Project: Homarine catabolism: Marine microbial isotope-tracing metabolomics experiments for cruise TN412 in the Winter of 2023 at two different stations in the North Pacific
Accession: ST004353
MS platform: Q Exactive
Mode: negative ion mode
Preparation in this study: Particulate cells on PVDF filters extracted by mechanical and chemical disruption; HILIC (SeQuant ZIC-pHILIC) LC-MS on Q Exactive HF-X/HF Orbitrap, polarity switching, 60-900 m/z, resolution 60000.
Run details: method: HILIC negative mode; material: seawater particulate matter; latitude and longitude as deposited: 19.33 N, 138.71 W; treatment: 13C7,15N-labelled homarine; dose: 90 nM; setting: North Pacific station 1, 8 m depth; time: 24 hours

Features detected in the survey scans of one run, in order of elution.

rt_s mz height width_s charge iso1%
517 110.043 1.7e5 20 - -
517 152.046 1.7e5 52 - -
517 96.008 1.4e5 20 - -
517 94.040 1.1e5 23 - -
517 124.059 7.1e4 13 - -
517 146.046 7.0e4 23 - -
517 64.018 6.8e4 24 - -
517 177.041 6.7e4 28 - -
517 87.008 5.7e4 44 - -
517 240.089 5.4e4 6 - -
517 220.084 5.1e4 5 - -
517 186.067 4.8e4 10 - -
518 61.027 7.4e4 8 - -
518 135.019 7.2e4 11 - -
519 96.019 4.3e4 19 - -
520 115.075 2.5e5 28 - -
520 151.039 7.5e4 20 - -
521 121.029 8.3e4 26 - -
521 93.020 4.5e4 10 - -
523 61.004 6.8e4 8 - -
524 123.019 1.3e5 23 - -
524 218.068 6.4e4 10 - -
524 192.089 5.5e4 14 - -
524 176.093 5.5e4 13 - -
525 76.987 2.0e5 7 - -
526 164.057 5.1e4 6 - -
527 137.940 5.6e4 6 - -
529 61.036 8.6e4 9 - -
530 138.030 1.6e5 6 - -
530 107.037 1.4e5 15 - -
530 150.030 1.3e5 52 - -
530 116.034 7.2e4 29 - -
530 61.004 7.0e4 4 - -
530 85.040 6.9e4 26 - -
530 184.007 6.7e4 33 - -
530 141.030 5.5e4 20 - -
530 199.098 4.8e4 7 - -
531 251.105 6.2e4 8 - -
531 158.054 6.1e4 76 - -
531 257.116 5.6e4 7 - -
531 144.019 5.1e4 8 - -
531 170.072 4.5e4 33 - -
532 180.052 5.3e4 10 - -
534 182.047 5.5e4 30 - -
535 96.976 9.2e4 82 - -
536 87.008 5.5e4 28 - -
539 222.911 6.2e4 9 - -
539 154.947 5.8e4 71 - -
541 69.008 2.1e5 26 - -
541 84.019 1.5e5 5 - -
541 198.956 6.7e4 34 - -
541 68.024 6.2e4 4 - -
541 99.055 5.9e4 33 - -
541 78.966 4.3e4 10 - -
542 150.041 3.7e5 11 - -
542 121.040 3.2e5 6 - -
542 119.035 6.2e4 28 - -
542 133.015 5.1e4 6 - -
542 110.071 5.0e4 14 - -
542 97.003 4.7e4 13 - -
543 135.030 1.3e5 19 - -
543 170.996 9.5e4 105 - -
543 61.004 5.8e4 20 - -
543 215.009 5.3e4 19 - -
543 157.011 4.7e4 13 - -
543 240.089 4.7e4 21 - -
543 148.112 4.2e4 29 - -
544 76.990 1.6e5 54 - -
544 123.030 5.7e4 25 - -
544 203.057 5.5e4 7 - -
544 192.089 5.2e4 23 - -
544 226.074 5.1e4 17 - -
544 215.069 4.9e4 37 - -
545 95.979 1.4e5 237 - -
545 100.003 5.5e4 33 - -
546 239.140 4.7e4 18 - -
547 61.027 8.1e4 16 - -
547 224.094 6.8e4 39 - -
547 179.093 5.6e4 20 - -
548 134.059 5.3e4 26 - -
548 93.018 4.2e4 12 - -
548 267.100 4.2e4 22 - -
548 241.084 6.9e4 26 - -
548 135.019 6.7e4 20 - -
548 229.084 6.6e4 23 - -
548 217.073 5.3e4 16 - -
548 177.041 5.2e4 27 - -
548 257.116 4.5e4 16 - -
548 164.057 4.3e4 27 - -
549 61.001 2.5e5 8 - -
549 137.035 2.0e5 24 - -
549 147.030 8.5e4 20 - -
549 146.046 5.6e4 14 - -
549 66.017 5.5e4 6 - -
549 134.054 4.7e4 4 - -
549 176.065 4.7e4 21 - -
549 219.088 4.5e4 14 - -
549 253.084 4.3e4 6 - -
550 115.075 2.3e5 23 - -
550 172.957 1.2e5 45 - -
